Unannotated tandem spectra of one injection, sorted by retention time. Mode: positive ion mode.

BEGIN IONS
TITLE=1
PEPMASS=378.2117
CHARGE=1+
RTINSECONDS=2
97.1162 40
99.0360 81
101.0894 37
115.1280 58
123.1062 51
141.1299 44
157.0905 40
248.2325 55
360.2980 100
361.1371 75
END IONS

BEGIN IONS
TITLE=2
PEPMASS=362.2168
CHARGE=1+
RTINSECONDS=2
97.1032 22
99.0334 24
113.0385 15
115.1215 10
123.0018 12
157.1036 11
327.2381 14
343.2771 8
344.2455 24
345.1769 100
END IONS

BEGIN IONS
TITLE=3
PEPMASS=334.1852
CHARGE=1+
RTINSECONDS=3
97.1276 26
109.1313 18
111.1482 18
113.0496 20
115.1428 19
123.0757 23
149.1055 24
171.1599 50
316.0913 57
317.1616 100
END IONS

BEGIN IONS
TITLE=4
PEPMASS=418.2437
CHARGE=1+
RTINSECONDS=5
331.3700 11
345.3186 9
357.3559 9
359.3460 11
361.2757 10
373.3134 16
383.2645 15
384.3142 14
401.3119 100
402.3669 33
END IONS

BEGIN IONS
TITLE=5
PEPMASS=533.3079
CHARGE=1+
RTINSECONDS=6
123.1265 19
403.2367 44
445.3281 17
473.3313 33
475.3900 28
489.4298 17
498.3230 25
515.3868 100
516.2578 43
524.9820 49
END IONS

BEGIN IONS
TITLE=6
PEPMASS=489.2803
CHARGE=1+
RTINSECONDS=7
270.9939 14
359.1896 24
401.1050 21
429.2466 17
431.4177 16
454.2119 17
470.6967 19
471.3193 100
472.3550 61
480.8790 75
END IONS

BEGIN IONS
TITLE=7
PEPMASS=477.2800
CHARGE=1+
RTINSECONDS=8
123.0887 10
379.0520 10
400.3344 9
417.2523 11
419.3639 11
441.3714 9
442.3268 12
458.4501 17
459.3062 100
460.3728 49
END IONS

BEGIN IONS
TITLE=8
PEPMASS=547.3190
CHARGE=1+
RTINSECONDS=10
359.2113 14
417.1916 54
459.4176 21
487.4138 27
489.4059 27
511.3770 22
512.3988 20
528.4036 27
529.4177 100
530.3552 49
END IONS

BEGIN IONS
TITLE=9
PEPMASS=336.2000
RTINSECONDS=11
97.1254 16
222.2141 14
269.0197 12
276.2634 21
278.3014 14
290.2970 13
300.1592 11
301.1488 16
318.3587 100
319.2473 40
END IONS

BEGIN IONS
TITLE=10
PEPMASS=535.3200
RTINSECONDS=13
123.0473 12
405.3015 32
421.1916 12
459.1417 12
461.3000 15
475.3836 29
477.2891 24
500.3705 16
517.2792 100
518.3699 30
END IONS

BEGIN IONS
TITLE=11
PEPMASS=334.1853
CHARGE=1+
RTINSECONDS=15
101.0863 37
113.1339 22
123.1237 17
125.1457 18
149.1912 16
157.1152 20
167.2150 22
169.1707 40
299.2370 16
317.2127 100
END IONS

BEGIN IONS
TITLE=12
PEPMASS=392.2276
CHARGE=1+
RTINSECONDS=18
99.0457 21
113.0584 22
127.0903 14
149.0938 13
157.1475 20
167.0567 15
332.2373 16
357.2527 44
374.2607 79
375.1734 100
END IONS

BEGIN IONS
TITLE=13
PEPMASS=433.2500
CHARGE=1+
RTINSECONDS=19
303.2093 7
313.0646 9
345.2198 8
373.2713 18
382.2488 16
387.2466 10
397.1984 17
398.2484 20
415.1196 86
416.2112 100
END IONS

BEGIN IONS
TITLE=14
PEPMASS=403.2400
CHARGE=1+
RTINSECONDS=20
255.1680 14
283.2078 14
326.1367 12
329.2466 18
343.1922 20
357.2555 16
368.2466 11
375.3465 11
385.2612 100
386.1818 75
END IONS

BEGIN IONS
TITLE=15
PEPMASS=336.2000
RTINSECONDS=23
97.1303 12
101.0239 10
111.1387 9
115.1340 10
206.2453 7
248.1852 10
290.2886 9
301.2085 12
318.2378 100
319.2549 43
END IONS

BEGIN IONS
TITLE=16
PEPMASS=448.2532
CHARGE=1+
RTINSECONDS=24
99.0620 23
109.0539 20
113.0650 22
115.0459 23
123.1576 26
169.1231 42
318.2593 44
413.3039 43
430.5064 53
431.2841 100
END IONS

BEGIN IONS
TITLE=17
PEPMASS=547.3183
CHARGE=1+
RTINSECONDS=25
417.1876 50
427.2300 22
459.2504 17
473.3656 15
487.3754 17
489.3672 17
512.3049 25
528.7128 22
529.4196 100
530.4097 46
END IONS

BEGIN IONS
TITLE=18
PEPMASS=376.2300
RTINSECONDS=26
99.0410 37
111.0675 9
123.0976 7
141.1059 6
157.0520 48
169.1807 12
299.0835 8
341.1530 43
358.4364 28
359.2232 100
END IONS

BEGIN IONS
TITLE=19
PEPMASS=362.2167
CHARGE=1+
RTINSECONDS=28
97.1268 11
98.9876 25
101.0995 16
113.1444 12
157.1328 15
232.1464 9
326.7317 8
327.3477 9
343.9447 24
345.1660 100
END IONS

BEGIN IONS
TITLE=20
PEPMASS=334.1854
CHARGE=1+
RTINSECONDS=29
97.0831 50
101.1100 36
149.1631 34
157.1034 28
167.1684 23
169.1385 29
171.1699 30
299.2104 33
316.2177 78
317.1837 100
END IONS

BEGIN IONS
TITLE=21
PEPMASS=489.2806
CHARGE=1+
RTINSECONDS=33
359.2475 21
369.2248 14
401.3431 13
413.4030 16
429.3061 18
431.3130 17
454.3024 20
471.1432 100
472.3584 68
480.8119 75
END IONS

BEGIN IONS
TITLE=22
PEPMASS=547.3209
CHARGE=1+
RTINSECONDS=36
417.2747 42
447.3669 16
489.3612 23
501.4875 16
503.0951 17
511.3594 18
512.3044 39
528.3499 23
529.3126 100
530.2822 42
END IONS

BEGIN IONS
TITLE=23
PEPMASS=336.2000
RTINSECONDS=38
97.1334 8
111.1488 9
115.1423 9
123.0864 16
222.1884 12
276.2349 14
278.2678 9
294.2421 9
318.2084 100
319.1805 45
END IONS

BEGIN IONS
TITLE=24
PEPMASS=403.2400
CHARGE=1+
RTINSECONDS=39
271.1412 15
326.3183 13
329.2041 20
343.2455 19
345.2871 13
357.3982 19
367.2629 20
384.4299 21
385.2849 100
386.2443 58
END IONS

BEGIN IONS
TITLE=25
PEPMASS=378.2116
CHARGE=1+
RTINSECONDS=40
97.1112 72
99.0839 71
101.1350 46
111.1466 49
115.1370 45
141.1766 35
248.1682 48
343.3174 37
360.1422 100
361.2193 98
END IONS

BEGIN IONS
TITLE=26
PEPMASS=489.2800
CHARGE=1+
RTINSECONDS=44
359.1810 22
369.1978 18
401.2473 27
431.2847 19
453.3726 18
454.3698 19
470.5057 29
471.3880 100
472.2941 65
480.8305 32
END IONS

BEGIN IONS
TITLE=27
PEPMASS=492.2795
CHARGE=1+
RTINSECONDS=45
113.0809 25
123.0217 40
156.9448 32
362.2740 71
403.2747 18
432.2564 65
457.2971 52
473.4159 30
474.3329 100
475.2488 91
END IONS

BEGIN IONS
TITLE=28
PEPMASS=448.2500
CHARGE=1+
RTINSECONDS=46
97.0746 17
99.0658 19
113.1408 16
115.1097 15
123.0474 20
169.1169 36
318.3211 39
413.3291 27
430.2990 35
431.3412 100
END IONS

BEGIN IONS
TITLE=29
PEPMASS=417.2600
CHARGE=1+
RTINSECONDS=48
123.1450 13
329.1595 29
357.2483 16
371.2540 14
373.2322 13
381.3219 15
382.2470 16
399.2588 100
400.2486 90
400.8782 10
END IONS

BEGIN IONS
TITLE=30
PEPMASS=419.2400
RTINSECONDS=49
331.2341 9
359.3141 28
361.3810 12
373.3282 11
375.3024 9
383.3144 11
384.2744 13
400.3097 18
401.2696 100
402.2152 50
END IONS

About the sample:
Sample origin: Homo sapiens
Instrument: LTQ Orbitrap Velos
This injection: material: hepatocarcinoma cell line cells; method: lipidomics LC-MS/MS positive mode, LTQ Orbitrap Velos; treatment: Ebola virus infection; extract: chloroform/methanol lipid phase (MPLEx); time: 72 h
Data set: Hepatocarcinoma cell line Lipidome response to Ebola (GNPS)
